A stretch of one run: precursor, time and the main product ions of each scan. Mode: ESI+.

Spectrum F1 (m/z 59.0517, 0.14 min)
(41.041; 9) | (42.012; 24) | (43.019; 100) | (44.031; 4) | (59.051; 6)

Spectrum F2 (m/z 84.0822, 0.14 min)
(41.043; 40) | (42.038; 100) | (43.060; 21)

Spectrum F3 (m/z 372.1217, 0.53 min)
(46.069; 10) | (73.048; 88) | (74.047; 19) | (89.060; 8) | (98.983; 13) | (111.049; 21)
(149.049; 3) | (250.961; 9) | (251.970; 58) | (266.020; 5) | (267.000; 65) | (267.996; 53)
(268.010; 12) | (282.063; 38) | (355.113; 11) | (356.069; 100) | (356.088; 27)

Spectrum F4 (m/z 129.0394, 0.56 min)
(41.043; 2) | (55.936; 3) | (67.023; 9) | (68.982; 94) | (69.984; 100) | (70.981; 10)
(71.928; 31) | (83.017; 14) | (83.027; 3) | (86.992; 7) | (111.008; 12)

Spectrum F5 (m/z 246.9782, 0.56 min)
(64.975; 2) | (67.002; 9) | (84.966; 9) | (98.977; 8) | (108.961; 100) | (110.962; 16)
(112.968; 12) | (112.977; 3) | (126.937; 15) | (126.973; 12) | (138.973; 63) | (156.963; 7)
(182.963; 70) | (201.052; 16)

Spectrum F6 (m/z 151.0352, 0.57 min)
(66.021; 20) | (68.984; 100) | (82.015; 2) | (86.994; 7) | (110.009; 32) | (114.988; 7)

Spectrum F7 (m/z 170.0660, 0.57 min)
(66.020; 13) | (68.984; 100) | (69.982; 4) | (70.980; 5) | (86.993; 34) | (87.973; 4)
(110.009; 17) | (111.011; 7) | (111.027; 3) | (129.020; 4) | (129.036; 2) | (152.051; 4)

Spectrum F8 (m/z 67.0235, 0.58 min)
(40.025; 3) | (40.990; 7) | (42.035; 2) | (43.021; 7) | (46.513; 7) | (49.989; 100)
(50.997; 7) | (55.514; 6) | (55.960; 2) | (56.967; 24) | (60.514; 7)

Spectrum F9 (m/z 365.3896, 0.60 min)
(84.960; 25) | (96.930; 12) | (140.917; 38) | (144.913; 4) | (170.929; 44) | (186.925; 7)
(198.938; 5) | (214.916; 100) | (215.919; 3) | (344.879; 9)

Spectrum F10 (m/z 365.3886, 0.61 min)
(84.960; 16) | (96.926; 6) | (112.922; 4) | (140.916; 39) | (158.925; 7) | (170.930; 21)
(186.928; 8) | (198.940; 5) | (214.916; 100) | (344.874; 10)

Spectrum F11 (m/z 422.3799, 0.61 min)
(84.960; 24) | (140.916; 50) | (158.928; 11) | (170.928; 21) | (186.925; 14) | (198.941; 21)
(214.918; 100) | (232.932; 8) | (344.882; 3) | (348.868; 10)

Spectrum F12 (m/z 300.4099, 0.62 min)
(84.960; 69) | (96.926; 4) | (127.007; 17) | (140.919; 100) | (170.927; 20) | (198.928; 5)
(198.943; 21) | (214.917; 82) | (282.899; 19)

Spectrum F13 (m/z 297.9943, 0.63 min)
(84.962; 45) | (97.965; 5) | (98.976; 78) | (98.983; 11) | (110.975; 100) | (112.917; 23)
(117.946; 53) | (138.928; 13) | (138.939; 38) | (152.957; 20) | (154.933; 64) | (159.958; 14)
(162.963; 7) | (174.964; 14) | (182.928; 59) | (183.965; 44) | (191.966; 11) | (196.947; 84)
(197.948; 54) | (198.975; 31) | (208.940; 39) | (208.955; 47) | (221.976; 16) | (242.948; 34)

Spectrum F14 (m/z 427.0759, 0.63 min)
(84.960; 3) | (98.976; 46) | (110.976; 11) | (124.992; 7) | (140.986; 15) | (143.001; 14)
(144.981; 7) | (152.988; 4) | (158.997; 32) | (170.996; 29) | (182.997; 82) | (201.009; 34)
(205.002; 2) | (219.019; 3) | (231.017; 3) | (243.018; 100) | (261.029; 95) | (320.056; 2)
(321.052; 24) | (381.073; 61) | (427.077; 63)

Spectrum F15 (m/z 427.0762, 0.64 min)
(84.961; 3) | (98.976; 47) | (110.975; 10) | (124.990; 8) | (140.986; 15) | (143.002; 12)
(144.979; 4) | (152.987; 3) | (158.996; 37) | (164.988; 2) | (170.996; 20) | (182.997; 75)
(201.006; 36) | (205.000; 4) | (213.009; 3) | (219.016; 3) | (231.019; 3) | (243.018; 81)
(261.027; 100) | (321.050; 24) | (381.069; 69) | (399.079; 2) | (427.074; 80)

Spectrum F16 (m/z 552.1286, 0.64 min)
(98.977; 4) | (134.985; 4) | (140.984; 4) | (149.991; 20) | (158.997; 4) | (164.996; 5)
(170.999; 12) | (180.001; 51) | (186.001; 5) | (189.003; 4) | (195.006; 4) | (200.048; 3)
(201.005; 14) | (210.013; 25) | (231.019; 14) | (240.020; 36) | (249.026; 7) | (261.021; 6)
(270.032; 38) | (281.061; 4) | (291.037; 60) | (300.041; 11) | (321.051; 14) | (362.114; 10)
(381.068; 82) | (492.107; 8) | (511.051; 3) | (552.128; 100)

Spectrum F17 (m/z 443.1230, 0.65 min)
(85.028; 17) | (87.043; 10) | (97.027; 10) | (98.975; 21) | (142.999; 9) | (145.047; 17)
(158.994; 24) | (170.997; 19) | (173.022; 11) | (182.031; 29) | (182.996; 34) | (191.036; 29)
(200.041; 8) | (201.007; 23) | (219.016; 8) | (242.048; 6) | (243.015; 24) | (261.029; 50)
(263.056; 14) | (272.063; 100) | (281.068; 24) | (321.054; 33) | (353.089; 9) | (362.096; 56)
(362.125; 8) | (381.063; 16) | (397.065; 6) | (443.124; 59)

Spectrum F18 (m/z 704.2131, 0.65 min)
(85.029; 2) | (97.027; 2) | (145.050; 3) | (182.034; 6) | (191.040; 8) | (219.020; 3)
(261.027; 5) | (272.066; 15) | (281.070; 26) | (321.052; 2) | (327.119; 3) | (362.096; 100)
(381.074; 10) | (441.092; 5) | (515.117; 3) | (533.123; 4) | (533.149; 45) | (533.647; 10)
(704.206; 6)

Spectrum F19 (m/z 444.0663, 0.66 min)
(97.028; 2) | (98.976; 33) | (101.949; 1) | (110.975; 7) | (124.992; 4) | (140.987; 7)
(143.001; 7) | (152.986; 2) | (158.996; 46) | (170.996; 17) | (182.997; 32) | (197.974; 1)
(201.007; 24) | (203.026; 1) | (213.007; 2) | (219.017; 3) | (221.989; 3) | (231.019; 4)
(243.018; 52) | (260.210; 2) | (261.029; 56) | (264.003; 3) | (279.036; 5) | (282.014; 24)
(321.050; 12) | (363.095; 1) | (381.074; 29) | (444.065; 100)

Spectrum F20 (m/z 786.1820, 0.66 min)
(158.998; 2) | (243.019; 2) | (261.027; 8) | (282.015; 6) | (321.048; 4) | (365.102; 7)
(381.067; 10) | (441.086; 3) | (444.064; 100) | (723.174; 10) | (786.171; 34)

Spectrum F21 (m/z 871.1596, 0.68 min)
(243.978; 4) | (261.024; 6) | (346.001; 15) | (365.104; 100) | (381.073; 4) | (466.051; 88)
(466.069; 19) | (527.146; 4) | (528.163; 10) | (529.044; 75) | (529.155; 18) | (628.113; 3)
(688.121; 5) | (808.184; 20) | (871.157; 27)

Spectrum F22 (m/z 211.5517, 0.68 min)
(56.966; 9) | (68.966; 10) | (69.035; 4) | (71.953; 11) | (73.029; 9) | (81.036; 4)
(84.962; 5) | (85.030; 16) | (86.030; 3) | (97.028; 10) | (98.975; 100) | (101.007; 5)
(101.022; 4) | (105.010; 3) | (110.013; 4) | (110.975; 22) | (111.977; 5) | (112.995; 6)
(123.017; 4) | (124.988; 7) | (131.016; 3) | (140.985; 15) | (158.996; 35) | (161.030; 5)
(170.997; 6) | (182.996; 11) | (194.993; 3) | (201.005; 8)

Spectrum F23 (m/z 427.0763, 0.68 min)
(56.966; 4) | (98.975; 61) | (110.979; 15) | (124.990; 8) | (140.988; 8) | (143.003; 13)
(144.981; 6) | (156.986; 13) | (158.996; 55) | (170.994; 31) | (182.996; 88) | (201.006; 11)
(219.016; 6) | (231.019; 6) | (243.018; 100) | (261.027; 96) | (321.053; 27) | (381.071; 50)

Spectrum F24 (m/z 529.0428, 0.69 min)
(113.002; 5) | (170.996; 4) | (182.999; 4) | (183.948; 16) | (187.033; 4) | (203.055; 8)
(243.022; 3) | (243.976; 13) | (261.023; 4) | (261.041; 2) | (267.982; 3) | (285.977; 9)
(346.002; 14) | (346.031; 2) | (365.103; 100) | (444.061; 12) | (444.083; 6) | (466.047; 62)
(466.090; 6) | (529.041; 5)

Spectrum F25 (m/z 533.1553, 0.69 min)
(73.033; 2) | (85.029; 9) | (127.044; 4) | (158.996; 7) | (161.028; 2) | (164.018; 2)
(170.997; 9) | (182.034; 6) | (182.994; 8) | (191.038; 21) | (200.046; 9) | (219.017; 4)
(219.027; 2) | (231.010; 7) | (261.024; 29) | (262.026; 3) | (272.060; 32) | (272.074; 5)
(281.070; 38) | (303.037; 7) | (362.098; 100) | (365.103; 5) | (381.087; 12) | (441.087; 7)
(533.161; 4)

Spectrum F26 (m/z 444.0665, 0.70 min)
(98.975; 36) | (110.975; 5) | (124.990; 6) | (140.986; 6) | (143.002; 9) | (152.986; 4)
(158.997; 40) | (170.996; 14) | (182.996; 39) | (194.992; 2) | (201.007; 14) | (219.008; 2)
(231.014; 8) | (243.016; 44) | (261.029; 54) | (264.002; 5) | (282.013; 26) | (300.029; 1)
(321.052; 16) | (381.070; 32) | (444.065; 100)

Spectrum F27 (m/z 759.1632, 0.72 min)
(85.027; 2) | (145.045; 3) | (163.061; 9) | (243.022; 16) | (261.028; 16) | (321.048; 9)
(321.065; 8) | (325.119; 3) | (381.074; 54) | (417.047; 48) | (417.079; 3) | (441.088; 24)
(441.114; 6) | (603.135; 6) | (723.174; 100) | (723.207; 19) | (759.168; 89)

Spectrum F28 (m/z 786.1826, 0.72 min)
(243.016; 5) | (261.039; 6) | (282.011; 5) | (321.044; 7) | (381.075; 10) | (441.071; 4)
(444.065; 100) | (723.182; 9)

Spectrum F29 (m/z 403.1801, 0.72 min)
(61.045; 7) | (85.027; 75) | (91.043; 10) | (97.029; 23) | (109.032; 27) | (115.038; 4)
(127.037; 82) | (145.049; 96) | (163.060; 100) | (227.041; 5) | (245.056; 34) | (325.102; 13)
(365.093; 73)

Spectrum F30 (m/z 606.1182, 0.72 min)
(158.995; 31) | (170.997; 32) | (203.045; 12) | (243.021; 76) | (261.025; 26) | (279.029; 54)
(291.049; 28) | (321.042; 44) | (321.064; 44) | (363.063; 62) | (381.066; 87) | (423.079; 100)
(543.141; 76)

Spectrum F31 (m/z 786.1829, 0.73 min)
(261.027; 8) | (282.019; 4) | (321.052; 5) | (381.059; 3) | (381.075; 7) | (441.097; 6)
(444.066; 100) | (723.187; 17) | (723.216; 5) | (786.172; 36)

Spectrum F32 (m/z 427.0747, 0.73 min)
(98.975; 25) | (110.974; 9) | (140.985; 7) | (143.007; 14) | (158.996; 53) | (170.988; 11)
(182.995; 99) | (201.008; 56) | (243.020; 57) | (243.031; 13) | (261.026; 100) | (321.030; 10)
(321.044; 5) | (321.058; 30) | (381.060; 50) | (381.083; 64) | (427.077; 76)

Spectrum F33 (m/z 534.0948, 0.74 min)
(140.988; 3) | (158.996; 3) | (170.998; 9) | (201.007; 6) | (243.009; 6) | (243.027; 10)
(261.020; 11) | (282.001; 9) | (321.038; 5) | (363.110; 13) | (381.082; 5) | (444.063; 100)
(471.084; 3) | (471.102; 15)

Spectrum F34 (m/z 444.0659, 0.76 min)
(84.962; 3) | (98.975; 36) | (110.974; 7) | (124.990; 4) | (140.987; 9) | (143.001; 7)
(152.986; 10) | (158.996; 62) | (170.997; 17) | (182.996; 33) | (201.007; 18) | (203.024; 5)
(221.995; 4) | (231.015; 3) | (243.019; 60) | (261.027; 62) | (264.002; 3) | (279.043; 2)
(282.015; 25) | (291.034; 2) | (303.048; 4) | (321.051; 12) | (381.076; 26) | (444.069; 100)

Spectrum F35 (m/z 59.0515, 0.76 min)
(41.042; 10) | (42.013; 9) | (43.020; 100) | (44.029; 12) | (53.004; 10) | (59.049; 16)

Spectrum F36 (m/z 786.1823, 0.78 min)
(158.993; 3) | (243.021; 4) | (261.031; 8) | (282.011; 6) | (321.060; 3) | (381.073; 13)
(441.080; 2) | (444.064; 100) | (603.146; 2) | (723.166; 7) | (723.191; 9)

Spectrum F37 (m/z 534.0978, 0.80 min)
(98.976; 5) | (158.991; 18) | (182.998; 10) | (201.007; 4) | (243.019; 37) | (261.027; 22)
(282.006; 9) | (321.046; 10) | (381.067; 38) | (444.070; 100) | (471.115; 36)

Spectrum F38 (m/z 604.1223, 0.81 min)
(203.055; 11) | (243.012; 3) | (261.029; 5) | (360.148; 6) | (365.111; 19) | (444.062; 100)
(545.034; 7)

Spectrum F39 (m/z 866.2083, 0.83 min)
(325.121; 3) | (365.108; 10) | (381.083; 5) | (444.065; 100) | (723.029; 4) | (723.172; 15)
(723.206; 16) | (786.178; 80) | (786.225; 5)

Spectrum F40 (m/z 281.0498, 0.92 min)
(58.081; 10) | (72.939; 3) | (73.046; 7) | (84.961; 9) | (100.993; 13) | (149.024; 35)
(150.027; 68) | (151.028; 52) | (167.922; 21) | (172.863; 13) | (190.928; 7) | (191.002; 4)
(207.032; 42) | (248.991; 31) | (265.016; 75) | (281.053; 100)

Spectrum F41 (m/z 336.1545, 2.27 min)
(46.069; 3) | (80.052; 12) | (98.981; 3) | (108.042; 7) | (140.069; 28) | (151.079; 17)
(166.086; 13) | (173.890; 13) | (176.101; 9) | (217.100; 25) | (218.105; 5) | (231.078; 26)
(244.103; 43) | (245.092; 21) | (261.130; 11) | (271.104; 39) | (276.130; 51) | (276.161; 6)
(277.119; 28) | (286.115; 58) | (305.104; 12) | (318.134; 12) | (318.150; 82) | (336.157; 100)

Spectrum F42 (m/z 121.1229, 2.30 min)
(41.042; 66) | (43.057; 100) | (61.067; 5) | (65.040; 2) | (77.040; 3) | (80.052; 3)
(84.961; 3) | (91.054; 4)

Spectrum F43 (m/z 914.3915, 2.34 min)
(127.038; 9) | (145.051; 11) | (159.067; 7) | (177.076; 100) | (226.130; 6) | (353.152; 11)
(370.171; 14) | (561.258; 4) | (706.268; 15)

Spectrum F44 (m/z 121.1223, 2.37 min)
(41.042; 95) | (43.058; 100) | (51.025; 4) | (61.066; 13) | (77.037; 5) | (84.958; 2)
(91.054; 3) | (105.066; 5)

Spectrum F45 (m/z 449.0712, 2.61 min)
(132.101; 100) | (133.103; 5) | (324.055; 70) | (404.009; 83)

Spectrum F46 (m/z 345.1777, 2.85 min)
(43.021; 8) | (77.037; 8) | (78.047; 8) | (84.961; 23) | (86.096; 4) | (90.062; 11)
(91.055; 9) | (95.053; 19) | (121.065; 73) | (123.079; 16) | (151.075; 100) | (156.888; 18)
(175.087; 13) | (211.083; 10) | (217.076; 11) | (233.125; 4) | (233.136; 15) | (285.176; 16)
(315.134; 4) | (327.176; 17) | (328.077; 13) | (328.100; 13)

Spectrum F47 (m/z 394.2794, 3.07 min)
(84.957; 3) | (162.109; 11) | (394.282; 100)

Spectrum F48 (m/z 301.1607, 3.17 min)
(41.044; 4) | (56.969; 9) | (82.983; 6) | (84.961; 35) | (89.061; 2) | (95.088; 5)
(101.951; 5) | (109.101; 2) | (119.054; 10) | (127.007; 100) | (131.089; 3) | (153.018; 3)
(197.051; 3) | (209.047; 7) | (255.122; 22) | (255.144; 11) | (283.066; 8) | (284.184; 8)

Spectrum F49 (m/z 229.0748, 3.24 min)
(55.056; 12) | (56.967; 34) | (56.972; 6) | (57.037; 12) | (57.076; 3) | (67.058; 3)
(71.954; 13) | (79.057; 21) | (82.980; 12) | (84.961; 100) | (89.964; 7) | (95.085; 4)
(96.995; 15) | (108.996; 4) | (109.100; 14) | (111.009; 33) | (112.994; 12) | (147.012; 14)
(153.058; 10) | (165.017; 15) | (165.055; 10) | (183.070; 42) | (185.066; 16) | (197.068; 11)
(197.074; 16)

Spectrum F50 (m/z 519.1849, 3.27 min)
(73.047; 7) | (147.069; 26) | (265.019; 8) | (281.027; 6) | (281.055; 100) | (321.112; 9)
(326.968; 35) | (415.035; 10)

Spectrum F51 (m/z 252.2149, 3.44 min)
(46.069; 36) | (59.051; 11) | (73.031; 5) | (91.055; 6) | (100.049; 12) | (101.059; 22)
(114.951; 3) | (130.929; 25) | (132.941; 7) | (150.056; 11) | (166.065; 16) | (176.929; 8)
(180.012; 8) | (180.025; 17) | (189.972; 9) | (194.939; 17) | (196.064; 41) | (237.060; 100)

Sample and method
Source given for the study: unidentified soil organisms
MS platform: TripleTOF 5600
Method: positive mode, TripleTOF 5600
Material: soil
Dataset: Nitrogen deposition soil samples
Accession: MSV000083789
